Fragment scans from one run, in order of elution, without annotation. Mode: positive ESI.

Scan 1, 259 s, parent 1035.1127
strong (>30%): 233.1243 291.2539 386.6566 407.2018 465.2933 482.5010 619.1263 656.5212 772.7767 774.5801 830.6021 888.8022 946.4773 1032.7891

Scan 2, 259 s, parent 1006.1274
strong (>30%): 233.1207 291.2265 299.7045 349.2737 407.1910 465.3860 523.4870 540.5149 832.6017 890.7395 946.9268 987.5563 988.6306 1003.6606

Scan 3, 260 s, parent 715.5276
strong (>30%): 187.1957 225.1792 227.2305 317.2817 523.4666 529.5621 541.5983 565.4484 577.5336 591.5154 633.6022 697.5754
medium (5-30%): 265.2973 551.6450

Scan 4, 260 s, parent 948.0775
strong (>30%): 233.1880 291.1049 349.3228 407.2234 408.2861 465.1809 482.3911 502.9816 532.0630 540.5966 561.0879 772.7519 929.7596 945.7011

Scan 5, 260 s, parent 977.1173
strong (>30%): 233.1998 291.1839 349.3481 407.2415 465.1304 532.1213 619.1642 714.5386 716.5600 772.6544 774.6159 830.7272 888.6211 975.0186

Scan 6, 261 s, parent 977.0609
strong (>30%): 233.0637 262.1948 291.3248 328.7640 349.3037 407.2202 465.2180 473.9412 656.4555 714.6595 716.6232 772.6282 830.6238 888.6496

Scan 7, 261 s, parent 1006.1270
strong (>30%): 233.2198 291.2440 349.4040 407.0911 465.2499 598.6282 656.6249 716.7037 772.7556 830.5862 888.7561 987.6257 989.6306 1003.8123

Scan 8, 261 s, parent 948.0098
strong (>30%): 233.1259 291.2004 349.3466 407.3085 465.4702 540.5120 656.4754 714.5981 772.6290 830.6870 929.5432 930.6865 931.6157 945.6660

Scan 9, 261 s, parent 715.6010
strong (>30%): 187.1031 225.2374 227.2254 317.2735 523.4412 529.6767 541.6004 565.5460 579.6411 591.4980 633.6371 659.6578 697.6667 698.6528

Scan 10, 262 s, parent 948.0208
strong (>30%): 233.0858 291.0761 299.7203 349.0377 407.0324 465.3218 598.6445 656.5374 772.6052 830.6200 888.6312 929.4617 930.4958 945.6599

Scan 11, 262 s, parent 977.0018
strong (>30%): 233.1430 291.1789 349.2036 407.4525 465.5209 482.3776 532.0277 656.5339 714.7194 772.6237 830.6996 888.7170 946.6387 974.5276

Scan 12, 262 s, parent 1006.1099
strong (>30%): 233.1506 291.1555 407.1788 465.3642 714.7411 772.5660 830.7328 888.7426 987.5724 988.6589 989.7070
medium (5-30%): 656.5389 716.5388 774.5704

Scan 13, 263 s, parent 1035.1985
strong (>30%): 233.1796 291.1389 407.3411 415.9207 465.1819 598.5098 656.7081 714.4689 772.5926 774.6751 830.7020 888.8135 948.7666 1032.5873

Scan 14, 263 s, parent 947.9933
strong (>30%): 233.1827 291.2676 299.7826 328.7874 349.0901 407.3070 465.2269 523.1692 656.4949 714.7617 929.4817 930.5270 945.6196
medium (5-30%): 772.4382

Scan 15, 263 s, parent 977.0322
strong (>30%): 233.1293 291.0954 349.4176 407.3813 415.8094 465.3168 473.8940 532.0759 598.5004 656.4752 658.6842 714.6852 716.6321 888.7272

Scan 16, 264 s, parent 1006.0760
strong (>30%): 233.2523 291.2753 349.1723 407.2812 465.1750 523.3189 714.6203 772.7979 832.7453 987.5764 988.6270 989.6550
medium (5-30%): 774.6420 830.6701

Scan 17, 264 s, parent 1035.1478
strong (>30%): 233.2568 349.2244 357.8327 407.2165 465.3594 473.8138 656.6088 658.5872 774.7148 830.5283 832.7863 888.8508 890.7737 1032.5974

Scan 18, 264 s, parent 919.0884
strong (>30%): 233.0957 270.7291 328.8519 349.3352 407.3403 416.0449 465.1844 531.9865 540.4002 598.5556 619.2092 714.6969 774.6144 888.8148

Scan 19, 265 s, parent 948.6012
strong (>30%): 233.1909 290.7525 407.1435 465.3699 482.4194 523.1796 714.6654 772.6810 929.5229 930.5110 945.8613
medium (5-30%): 349.2485 598.5965 931.5931

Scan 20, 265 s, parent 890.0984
strong (>30%): 233.1018 270.8725 291.2937 299.7230 387.0480 407.3054 465.3470 523.1724 714.7349 772.6780 871.4274 872.4255 873.5663 887.8738

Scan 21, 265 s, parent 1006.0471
strong (>30%): 233.2151 291.0687 407.3916 465.1972 987.5146 988.6535 989.6096
medium (5-30%): 270.9840 273.0394 331.1447 349.3548 531.9626 714.7057 1003.5422

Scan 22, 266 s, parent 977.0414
strong (>30%): 233.0999 270.7025 291.1750 349.2764 357.8688 407.1716 482.4172 656.5504 714.6829 772.5915 830.7153 974.7391
medium (5-30%): 540.5580 888.8166

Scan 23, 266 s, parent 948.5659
strong (>30%): 233.2531 291.2095 328.7293 349.1185 407.4005 465.3013 502.8437 523.2194 772.5331 774.5646 929.5668 930.4072 931.4824
medium (5-30%): 830.7466

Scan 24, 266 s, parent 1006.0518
strong (>30%): 233.1382 291.0921 349.1744 407.4363 987.6423 988.6286 989.6835
medium (5-30%): 273.1159 320.3427 465.4447 523.3474 532.0231 772.7728 830.6154

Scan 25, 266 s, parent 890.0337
strong (>30%): 233.1644 291.2353 349.2219 407.1653 465.3735 871.4724 872.4743 873.4692
medium (5-30%): 215.1687 270.7171 523.4283 656.5816 772.6296 887.7088

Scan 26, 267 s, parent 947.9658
strong (>30%): 233.2126 262.0359 291.1979 328.6802 349.2657 407.3727 465.3531 714.5288 772.6531 929.5230 930.5634 931.5623
medium (5-30%): 523.4041 540.2953

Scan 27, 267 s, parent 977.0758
strong (>30%): 233.1780 270.8690 291.2945 407.3985 465.2741 482.4902 540.3342 656.6945 714.6586 716.6011 772.6718 830.5636 832.6119 888.6692

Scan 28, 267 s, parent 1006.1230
strong (>30%): 233.2742 291.1700 349.3162 987.5561 988.5269
medium (5-30%): 331.0734 407.3504 465.2695 523.3770 714.5745 772.6576 832.7637 989.5202 1003.8582

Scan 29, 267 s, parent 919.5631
strong (>30%): 233.1121 270.8666 291.2022 328.7903 386.8958 407.3242 465.3156 473.7924 532.0934 561.1837 598.5484 656.6055 714.5861 830.5491

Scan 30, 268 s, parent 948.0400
strong (>30%): 233.0876 291.0924 349.3615 407.2438 465.4573 929.6517 930.6909
medium (5-30%): 273.0817 482.4382 523.2506 656.4525 772.6148 830.5286 931.5977

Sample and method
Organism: Natrarchaeobius chitinivorans
Instrument: LTQ XL
Sample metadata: material: archaeal biomass lipid extract; setting: hypersaline lake isolate
Study: Lipidome of archaea From Hypersaline Lakes2
MassIVE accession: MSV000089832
